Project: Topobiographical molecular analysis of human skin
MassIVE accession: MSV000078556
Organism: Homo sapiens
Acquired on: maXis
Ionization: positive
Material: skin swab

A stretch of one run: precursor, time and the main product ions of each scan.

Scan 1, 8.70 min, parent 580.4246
(580.427,100)  (569.434,48)  (577.947,46)  (577.443,38)  (578.449,30)
(568.937,29)  (173.152,19)  (269.726,15)  (570.436,14)  (571.415,13)
(117.091,13)  (572.405,12)  (428.302,12)  (233.171,11)  (569.938,10)
(115.110,9)  (569.499,8)  (185.136,8)  (327.762,8)  (562.523,8)
(102.064,8)  (301.724,7)

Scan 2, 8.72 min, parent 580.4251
(580.425,100)  (577.948,69)  (569.434,54)  (577.445,49)  (578.449,34)
(568.930,29)  (571.407,24)  (173.151,20)  (115.110,18)  (569.937,17)
(571.918,13)  (231.197,10)  (243.173,10)  (572.408,9)  (330.240,8)
(233.169,8)  (241.196,8)  (269.717,7)  (429.283,7)  (117.096,6)
(444.851,6)  (167.088,6)

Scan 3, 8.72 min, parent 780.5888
(780.591,100)  (365.132,40)  (283.258,30)  (778.667,22)  (117.092,17)
(284.261,12)  (778.516,12)  (778.586,12)  (259.195,11)  (289.225,11)
(281.257,10)  (777.026,10)  (777.567,10)  (131.083,9)  (497.294,9)
(714.456,9)  (155.126,9)  (231.196,9)  (389.234,9)  (746.623,9)
(482.797,8)  (760.434,8)

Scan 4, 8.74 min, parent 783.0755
(781.089,100)  (780.597,69)  (783.066,41)  (117.089,34)  (233.173,19)
(115.109,13)  (779.511,13)  (638.422,12)  (298.740,11)  (116.115,11)
(307.190,11)  (423.280,11)  (173.154,11)  (249.257,11)  (284.264,11)
(407.305,11)  (427.307,11)  (133.098,10)  (174.154,10)  (345.174,10)
(455.214,10)  (778.686,10)

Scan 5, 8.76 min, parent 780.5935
(780.591,100)  (365.135,30)  (778.665,22)  (115.111,18)  (778.242,13)
(283.266,13)  (117.092,9)  (337.101,9)  (173.155,9)  (777.546,9)
(778.542,9)  (366.136,8)  (464.290,8)  (124.112,8)  (434.836,8)
(95.051,7)  (419.232,7)  (285.261,7)  (142.014,7)  (157.130,7)
(347.287,7)  (385.294,7)

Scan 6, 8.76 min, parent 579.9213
(579.922,100)  (577.946,67)  (577.444,51)  (560.508,39)  (568.930,28)
(571.407,20)  (298.744,16)  (115.109,15)  (173.152,14)  (280.267,13)
(227.208,13)  (569.439,13)  (267.149,12)  (327.765,11)  (562.505,10)
(260.236,10)  (261.246,10)  (269.715,10)  (301.215,9)  (538.177,9)
(337.104,9)  (243.171,9)

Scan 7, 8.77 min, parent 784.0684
(781.589,100)  (780.587,98)  (784.069,61)  (781.095,48)  (173.152,39)
(782.093,35)  (365.131,32)  (175.128,20)  (115.113,18)  (233.169,15)
(313.197,15)  (366.131,14)  (231.195,14)  (782.470,14)  (611.427,12)
(185.133,11)  (527.187,11)  (531.353,11)  (117.092,11)  (298.746,11)
(387.177,11)  (676.587,11)

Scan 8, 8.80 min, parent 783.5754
(780.586,100)  (783.572,80)  (781.591,62)  (781.094,49)  (365.128,37)
(366.137,14)  (175.133,14)  (231.194,10)  (115.110,10)  (772.580,9)
(117.091,9)  (173.152,8)  (185.139,8)  (157.120,7)  (233.176,7)
(772.072,7)  (293.214,7)  (744.776,7)  (255.224,6)  (781.411,6)
(127.074,6)  (670.432,6)

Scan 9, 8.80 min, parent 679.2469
(365.135,100)  (337.103,50)  (366.137,28)  (283.260,18)  (338.108,12)
(676.610,6)  (367.144,5)  (677.605,5)  (243.092,4)

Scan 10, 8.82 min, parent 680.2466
(365.135,100)  (337.103,51)  (366.137,31)  (338.107,11)  (283.264,9)
(367.140,7)  (664.459,7)  (663.445,6)  (677.599,4)  (284.265,4)

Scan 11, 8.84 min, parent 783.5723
(781.092,100)  (783.570,68)  (780.596,58)  (781.599,56)  (365.134,33)
(173.150,25)  (231.192,21)  (115.112,19)  (117.089,16)  (289.236,12)
(772.563,12)  (366.144,11)  (773.065,10)  (780.693,10)  (174.153,10)
(337.104,10)  (175.130,9)  (283.265,9)  (213.142,8)  (233.176,8)
(232.206,8)  (289.209,8)

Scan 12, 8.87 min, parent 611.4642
(423.363,100)  (424.364,20)  (309.276,16)  (277.210,12)  (609.442,10)
(243.176,9)  (107.085,8)  (147.113,8)  (115.109,8)  (214.157,8)
(377.188,7)  (600.425,7)  (173.146,7)  (401.219,7)  (295.222,6)
(273.164,6)  (597.552,6)  (293.177,5)  (368.326,5)  (578.511,5)
(157.101,5)  (233.178,5)

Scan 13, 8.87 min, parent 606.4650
(606.466,100)  (598.460,22)  (365.134,18)  (267.153,17)  (598.950,17)
(600.924,17)  (600.427,17)  (173.152,16)  (117.088,15)  (255.240,14)
(265.141,14)  (423.362,12)  (597.951,11)  (115.109,10)  (174.159,10)
(347.216,10)  (603.430,10)  (289.235,10)  (109.103,9)  (135.077,9)
(327.753,9)  (243.106,9)

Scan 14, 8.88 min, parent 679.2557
(365.134,100)  (337.104,58)  (663.448,27)  (366.137,23)  (664.455,22)
(439.202,22)  (283.262,15)  (383.139,14)  (677.608,11)  (677.469,8)
(327.074,8)  (338.103,7)  (676.607,6)  (496.271,6)  (284.258,5)
(607.382,4)

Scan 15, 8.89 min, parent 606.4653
(606.466,100)  (597.953,23)  (598.449,14)  (365.136,12)  (600.432,12)
(598.956,10)  (173.154,8)  (600.929,6)  (423.359,6)  (359.262,5)
(327.760,4)  (115.111,4)  (117.089,4)  (233.172,4)  (604.428,4)
(115.074,4)  (267.155,4)  (603.414,4)  (602.444,4)  (231.192,4)
(601.423,4)  (592.424,3)

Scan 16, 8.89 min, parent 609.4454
(609.445,100)  (606.966,59)  (423.358,59)  (606.466,58)  (607.417,46)
(597.958,28)  (424.363,27)  (173.150,26)  (607.474,21)  (600.429,20)
(301.217,17)  (115.111,15)  (214.150,14)  (279.193,14)  (598.462,14)
(117.089,12)  (295.228,12)  (577.493,11)  (289.232,10)  (600.928,9)
(233.148,9)  (291.237,9)

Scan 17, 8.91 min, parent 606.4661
(606.467,100)  (597.952,28)  (598.455,18)  (173.152,11)  (279.191,8)
(600.930,8)  (600.432,7)  (365.136,7)  (233.170,6)  (289.229,5)
(327.787,5)  (115.110,5)  (267.157,5)  (269.717,5)  (598.946,5)
(298.741,5)  (604.411,4)  (603.473,4)  (366.136,3)  (288.253,3)
(422.348,3)

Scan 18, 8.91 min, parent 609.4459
(609.444,100)  (606.466,85)  (606.970,66)  (607.471,34)  (598.455,24)
(115.111,20)  (597.958,17)  (600.934,15)  (117.090,14)  (173.153,14)
(600.432,14)  (174.156,13)  (185.128,11)  (231.195,10)  (295.224,9)
(279.194,8)  (293.175,8)  (487.322,8)  (577.476,8)  (175.131,7)
(301.213,7)  (445.333,7)

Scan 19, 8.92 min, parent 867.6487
(867.661,100)  (173.153,25)  (115.112,17)  (231.195,16)  (371.254,12)
(234.186,11)  (445.320,11)  (865.650,11)  (308.268,10)  (691.622,10)
(175.132,9)  (174.145,9)  (233.173,8)  (116.078,8)  (327.762,8)
(157.103,8)  (177.113,8)  (203.163,7)  (309.274,7)  (853.576,7)
(117.091,7)  (279.254,7)

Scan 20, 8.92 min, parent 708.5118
(365.134,100)  (366.137,24)  (663.450,21)  (708.515,19)  (495.264,14)
(664.456,14)  (327.078,12)  (439.201,12)  (383.142,9)  (384.140,6)
(367.139,6)  (608.400,6)  (440.206,6)  (328.075,4)

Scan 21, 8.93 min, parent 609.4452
(609.447,100)  (606.970,68)  (606.466,59)  (607.473,48)  (597.961,15)
(231.198,15)  (117.089,14)  (115.108,14)  (598.958,12)  (173.150,11)
(600.937,10)  (598.459,10)  (600.430,9)  (602.927,9)  (272.198,8)
(387.273,8)  (607.934,8)  (601.433,7)  (243.176,7)  (599.466,6)
(595.292,6)  (174.146,6)

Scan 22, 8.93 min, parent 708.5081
(365.134,100)  (366.137,44)  (663.450,25)  (439.203,18)  (708.509,18)
(383.140,12)  (440.204,10)  (664.456,9)  (495.262,9)  (328.084,8)
(327.073,7)

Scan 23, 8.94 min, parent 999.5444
(337.104,100)  (338.107,23)  (685.430,21)  (686.432,8)  (339.113,5)
(687.435,5)  (217.084,4)

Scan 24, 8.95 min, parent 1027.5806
(365.135,100)  (366.136,15)  (685.435,10)  (367.138,5)  (686.444,5)

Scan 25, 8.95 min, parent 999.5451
(337.103,100)  (338.108,22)  (685.432,15)  (686.444,8)  (999.543,4)

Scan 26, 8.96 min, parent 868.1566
(868.155,100)  (173.153,59)  (117.092,28)  (115.112,26)  (255.233,15)
(291.217,15)  (865.595,14)  (866.644,12)  (864.548,12)  (864.669,11)
(337.101,11)  (365.134,10)  (452.406,10)  (570.392,10)  (866.090,10)
(256.240,9)  (175.133,9)  (188.151,9)  (233.179,9)  (251.189,9)
(786.075,9)  (861.633,9)

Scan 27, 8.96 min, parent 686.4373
(686.437,100)  (666.464,12)  (665.452,11)  (683.527,9)  (684.530,9)
(235.157,9)  (291.220,9)  (233.182,7)  (497.281,7)  (526.425,7)
(609.392,6)  (440.205,6)  (684.486,6)  (341.307,6)  (517.372,6)
(441.205,6)  (173.153,5)  (206.130,5)  (291.173,5)  (395.357,5)
(518.386,5)  (183.094,5)

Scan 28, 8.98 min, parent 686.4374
(686.440,100)  (666.462,15)  (517.399,8)  (683.561,8)  (384.147,8)
(95.085,7)  (667.462,7)  (185.134,7)  (665.454,7)  (210.102,6)
(617.431,6)  (244.167,6)  (290.715,6)  (247.171,6)  (682.562,6)
(684.581,5)  (201.134,5)  (407.354,5)  (437.298,5)  (679.139,5)
(153.082,5)  (177.120,5)

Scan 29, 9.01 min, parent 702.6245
(365.133,100)  (309.279,37)  (702.620,23)  (214.153,16)  (439.354,15)
(163.072,14)  (310.250,12)  (645.347,12)  (699.529,12)  (700.499,11)
(416.331,10)  (533.419,10)  (700.613,10)  (269.725,10)  (185.128,9)
(217.178,9)  (327.747,9)  (701.017,9)  (213.168,9)  (343.148,9)
(388.278,9)  (700.555,9)

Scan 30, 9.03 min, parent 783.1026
(781.093,100)  (780.594,97)  (781.594,26)  (173.152,18)  (365.136,17)
(779.592,10)  (233.174,9)  (117.091,9)  (255.235,9)  (779.656,9)
(231.191,7)  (482.378,7)  (114.135,6)  (351.274,6)  (366.136,6)
(244.180,6)  (272.193,6)  (291.112,6)  (307.159,6)  (126.101,6)
(176.133,6)  (258.236,6)

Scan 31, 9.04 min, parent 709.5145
(365.135,100)  (663.452,25)  (366.138,23)  (383.135,21)  (664.456,12)
(709.513,12)  (707.580,11)  (495.263,9)  (367.141,8)  (439.201,8)
(327.076,7)  (665.455,5)  (496.271,5)  (307.107,4)  (440.210,4)

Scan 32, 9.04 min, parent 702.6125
(365.135,100)  (309.278,39)  (307.267,13)  (310.278,11)  (133.084,8)
(700.032,7)  (163.075,7)  (700.527,6)  (700.619,6)  (125.098,5)
(366.283,5)  (446.324,5)  (272.209,4)  (681.484,4)  (346.220,4)
(476.697,4)  (701.026,4)  (312.299,4)  (645.362,4)

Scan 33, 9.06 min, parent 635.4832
(635.490,100)  (283.260,44)  (633.469,28)  (632.583,23)  (627.475,19)
(633.558,16)  (173.152,15)  (284.264,14)  (633.259,14)  (365.132,13)
(633.425,13)  (632.497,12)  (387.265,12)  (214.156,11)  (377.226,11)
(411.360,10)  (413.375,10)  (465.353,10)  (476.345,10)  (513.361,10)
(617.457,10)  (211.135,10)

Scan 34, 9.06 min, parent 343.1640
(163.074,100)  (105.032,32)  (164.077,15)  (291.200,11)  (107.966,7)
(263.208,7)  (215.024,6)  (106.036,6)  (209.118,5)  (311.192,5)
(340.352,5)  (340.899,5)  (341.134,5)  (341.204,5)  (327.072,5)
(156.113,5)  (189.912,5)  (236.992,5)

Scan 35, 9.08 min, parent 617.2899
(617.292,100)  (309.276,28)  (615.579,19)  (201.112,12)  (329.161,11)
(599.447,10)  (614.579,10)  (255.191,9)  (129.050,9)  (473.317,9)
(328.241,8)  (365.127,8)  (310.276,8)  (179.105,8)  (613.577,8)
(598.668,7)  (600.450,7)  (614.480,7)  (614.419,7)  (410.346,7)
(615.489,7)  (327.254,7)

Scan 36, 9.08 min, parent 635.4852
(635.488,100)  (283.263,38)  (115.109,25)  (632.587,20)  (627.969,18)
(629.451,17)  (626.965,16)  (633.570,14)  (310.307,13)  (633.418,13)
(175.131,11)  (233.175,11)  (633.462,10)  (173.152,9)  (627.469,9)
(633.266,8)  (270.221,7)  (209.112,6)  (222.155,6)  (116.115,6)
(174.160,6)  (454.828,6)

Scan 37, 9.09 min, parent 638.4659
(638.469,100)  (635.990,93)  (635.487,58)  (636.486,39)  (627.484,24)
(231.197,17)  (636.806,17)  (173.151,16)  (626.974,16)  (115.108,16)
(356.776,15)  (269.716,14)  (627.975,13)  (174.151,13)  (387.168,13)
(293.180,10)  (629.956,10)  (243.175,9)  (307.273,9)  (635.916,9)
(232.174,9)  (260.191,9)

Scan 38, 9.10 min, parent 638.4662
(635.487,100)  (638.464,81)  (635.988,55)  (636.490,45)  (626.974,21)
(173.150,16)  (629.951,12)  (117.089,12)  (231.195,11)  (627.475,10)
(115.109,8)  (251.183,7)  (429.269,7)  (347.263,7)  (627.981,7)
(270.220,6)  (422.348,6)  (261.206,6)  (636.221,6)  (159.138,6)
(250.205,6)  (327.756,6)

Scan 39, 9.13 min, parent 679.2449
(365.134,100)  (337.103,54)  (366.139,25)  (283.261,17)  (338.107,13)
(676.613,12)  (663.454,8)  (664.457,7)  (677.462,6)  (284.265,5)
(339.106,5)  (367.139,5)  (439.202,5)  (677.501,5)  (677.614,4)

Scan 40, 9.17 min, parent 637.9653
(635.488,100)  (635.987,82)  (637.965,71)  (115.109,18)  (173.151,17)
(627.468,9)  (626.972,8)  (295.188,8)  (327.757,6)  (117.090,6)
(629.460,6)  (279.154,5)  (283.261,5)  (634.478,5)  (195.102,5)
(365.786,5)  (311.318,5)  (627.964,5)  (231.189,5)  (337.102,5)
(277.179,5)  (636.117,5)

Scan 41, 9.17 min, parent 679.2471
(365.134,100)  (337.103,60)  (366.136,16)  (283.263,13)  (338.109,8)
(676.605,8)  (284.270,6)  (367.141,4)  (677.607,4)

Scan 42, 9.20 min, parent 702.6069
(365.135,100)  (309.277,52)  (310.282,36)  (699.508,19)  (264.264,18)
(233.173,16)  (366.133,15)  (307.258,13)  (417.216,13)  (311.295,12)
(700.521,10)  (700.578,10)  (298.741,9)  (343.159,9)  (520.516,9)
(683.557,9)  (296.257,9)  (685.597,8)  (209.080,8)  (503.390,8)
(141.113,8)  (157.127,8)

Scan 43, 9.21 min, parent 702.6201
(365.135,100)  (309.278,44)  (702.621,36)  (310.283,13)  (700.521,12)
(163.075,10)  (173.157,10)  (366.139,10)  (307.260,9)  (135.110,8)
(503.379,8)  (214.173,8)  (344.146,7)  (389.238,7)  (685.598,7)
(699.503,7)  (348.273,6)  (264.269,6)  (281.148,6)  (323.242,6)
(359.267,6)  (231.195,6)

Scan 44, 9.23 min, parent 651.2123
(337.103,100)  (338.105,23)  (648.518,5)  (307.145,5)

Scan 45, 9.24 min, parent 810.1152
(810.114,100)  (283.262,77)  (807.587,21)  (284.263,18)  (173.153,9)
(227.201,9)  (801.102,8)  (115.111,8)  (117.090,8)  (554.366,8)
(749.977,7)  (221.086,7)  (365.135,7)  (270.222,7)  (537.366,7)
(205.123,6)  (808.150,6)  (133.082,6)  (455.330,6)  (497.410,6)
(553.431,6)  (806.557,6)

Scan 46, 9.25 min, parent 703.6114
(365.135,100)  (309.277,21)  (366.137,15)  (310.279,7)  (311.295,6)
(700.556,5)  (700.511,5)  (701.500,4)  (377.227,4)  (702.057,4)

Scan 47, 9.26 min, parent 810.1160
(810.117,100)  (283.261,60)  (173.155,19)  (117.089,18)  (284.263,17)
(365.137,17)  (808.565,10)  (807.556,9)  (233.172,9)  (801.104,9)
(807.661,9)  (175.127,9)  (310.283,7)  (806.695,6)  (807.338,6)
(231.196,6)  (775.562,6)  (127.145,6)  (760.040,6)  (131.090,6)
(214.165,6)  (101.092,6)

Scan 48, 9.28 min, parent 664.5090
(664.507,100)  (365.135,22)  (661.471,20)  (173.152,14)  (662.525,14)
(115.112,12)  (655.997,8)  (659.477,8)  (656.503,7)  (351.124,7)
(659.855,7)  (662.593,7)  (662.723,7)  (301.209,6)  (316.320,6)
(331.234,6)  (107.085,6)  (117.089,6)  (135.117,6)  (155.121,6)
(311.182,6)  (661.522,6)

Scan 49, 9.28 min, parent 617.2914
(617.292,100)  (309.277,67)  (395.364,28)  (415.336,20)  (615.420,17)
(598.549,16)  (615.571,15)  (117.087,13)  (599.459,13)  (337.109,12)
(614.482,11)  (365.138,11)  (597.545,11)  (615.473,11)  (338.106,10)
(269.715,10)  (283.259,10)  (214.156,10)  (331.237,10)  (141.070,9)
(339.341,9)  (165.115,9)

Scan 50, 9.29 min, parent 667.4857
(667.489,100)  (665.012,73)  (664.513,59)  (665.517,47)  (657.507,20)
(295.183,19)  (289.235,16)  (366.145,16)  (665.973,16)  (656.498,16)
(665.564,15)  (309.280,14)  (655.991,13)  (658.970,13)  (231.185,11)
(430.294,10)  (475.343,10)  (185.995,9)  (355.276,9)  (663.470,9)
(663.559,9)  (118.096,9)

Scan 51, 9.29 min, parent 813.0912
(810.116,100)  (809.615,47)  (813.091,41)  (810.617,36)  (173.153,25)
(115.109,18)  (365.134,18)  (811.112,18)  (809.685,16)  (231.193,13)
(284.265,13)  (283.264,12)  (177.088,11)  (371.229,11)  (233.179,10)
(377.195,9)  (485.344,8)  (175.131,8)  (289.243,8)  (115.073,8)
(809.453,8)  (232.187,7)

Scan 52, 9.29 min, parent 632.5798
(283.261,100)  (632.578,31)  (284.265,31)  (341.280,16)  (613.459,15)
(629.509,15)  (255.191,12)  (342.271,12)  (215.121,9)  (313.209,9)
(615.547,8)  (111.041,7)  (115.070,7)  (307.270,7)  (328.252,7)
(629.453,7)  (141.115,7)  (281.875,7)  (310.264,7)  (447.300,7)
(101.056,7)  (201.027,7)

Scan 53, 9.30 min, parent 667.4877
(665.010,100)  (664.512,90)  (667.491,74)  (665.512,66)  (117.090,21)
(173.152,19)  (233.171,15)  (658.475,15)  (656.990,12)  (353.076,12)
(656.503,11)  (658.969,11)  (175.132,11)  (655.998,10)  (270.215,9)
(115.112,9)  (659.982,8)  (664.381,8)  (298.735,7)  (633.490,7)
(663.548,7)  (365.131,7)

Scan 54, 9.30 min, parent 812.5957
(812.595,100)  (810.116,82)  (809.620,80)  (810.620,53)  (283.260,35)
(809.681,31)  (115.111,23)  (173.152,20)  (808.693,16)  (269.715,15)
(233.172,12)  (801.602,10)  (117.089,9)  (231.195,9)  (214.152,9)
(284.265,8)  (429.280,8)  (175.132,8)  (232.192,8)  (365.121,7)
(487.295,7)  (543.373,7)

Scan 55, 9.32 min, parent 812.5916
(810.113,100)  (809.615,77)  (812.592,54)  (810.616,50)  (173.151,31)
(283.262,28)  (284.266,20)  (808.691,16)  (117.089,13)  (115.111,9)
(175.129,9)  (233.171,9)  (365.133,7)  (174.155,7)  (231.195,7)
(545.336,6)  (499.345,6)  (337.104,6)  (285.266,5)  (270.219,5)
(503.344,5)  (118.096,5)

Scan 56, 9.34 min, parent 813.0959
(810.113,100)  (809.612,96)  (813.096,81)  (810.614,69)  (173.152,34)
(811.118,34)  (231.193,20)  (283.262,18)  (284.269,14)  (175.131,13)
(115.111,13)  (371.230,13)  (365.136,12)  (233.170,11)  (483.375,10)
(174.157,10)  (117.089,9)  (349.256,9)  (401.294,9)  (337.101,9)
(285.275,8)  (429.276,8)

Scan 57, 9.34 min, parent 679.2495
(365.135,100)  (337.104,57)  (366.137,20)  (283.261,13)  (338.107,13)
(676.609,6)  (367.141,6)  (677.609,4)

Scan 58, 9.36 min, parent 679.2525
(365.134,100)  (337.104,59)  (366.138,28)  (283.261,14)  (338.109,11)
(676.605,8)  (284.265,6)  (677.505,6)  (255.228,6)

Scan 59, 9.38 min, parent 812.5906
(810.115,100)  (809.612,90)  (812.596,72)  (810.615,54)  (173.153,21)
(283.261,18)  (115.109,14)  (284.264,12)  (808.689,11)  (365.133,8)
(117.086,8)  (233.178,6)  (285.272,6)  (231.194,5)  (643.413,5)
(499.368,5)  (810.542,5)  (118.097,5)

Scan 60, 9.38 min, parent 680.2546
(365.134,100)  (337.102,49)  (366.137,22)  (338.105,13)  (283.261,7)
(367.142,5)

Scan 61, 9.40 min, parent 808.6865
(283.260,100)  (808.685,81)  (173.151,64)  (233.172,35)  (269.716,27)
(298.736,26)  (115.109,24)  (272.193,23)  (284.263,22)  (289.237,19)
(328.257,19)  (801.115,18)  (270.216,17)  (327.757,17)  (231.195,16)
(801.620,15)  (299.238,14)  (365.134,14)  (472.867,11)  (250.206,11)
(214.156,11)  (175.130,10)

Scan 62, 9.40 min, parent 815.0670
(812.091,100)  (812.590,95)  (815.072,84)  (813.095,54)  (811.113,28)
(365.135,20)  (115.109,12)  (173.149,12)  (811.610,11)  (775.569,10)
(810.623,9)  (284.260,8)  (313.208,8)  (810.681,8)  (233.172,8)
(659.458,7)  (423.360,7)  (811.398,7)  (231.194,6)  (243.180,6)
(733.516,6)  (245.197,6)

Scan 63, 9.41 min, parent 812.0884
(810.115,100)  (809.615,90)  (812.093,87)  (283.262,35)  (173.152,21)
(809.683,15)  (808.688,14)  (284.264,13)  (365.133,9)  (117.088,6)
(115.110,4)
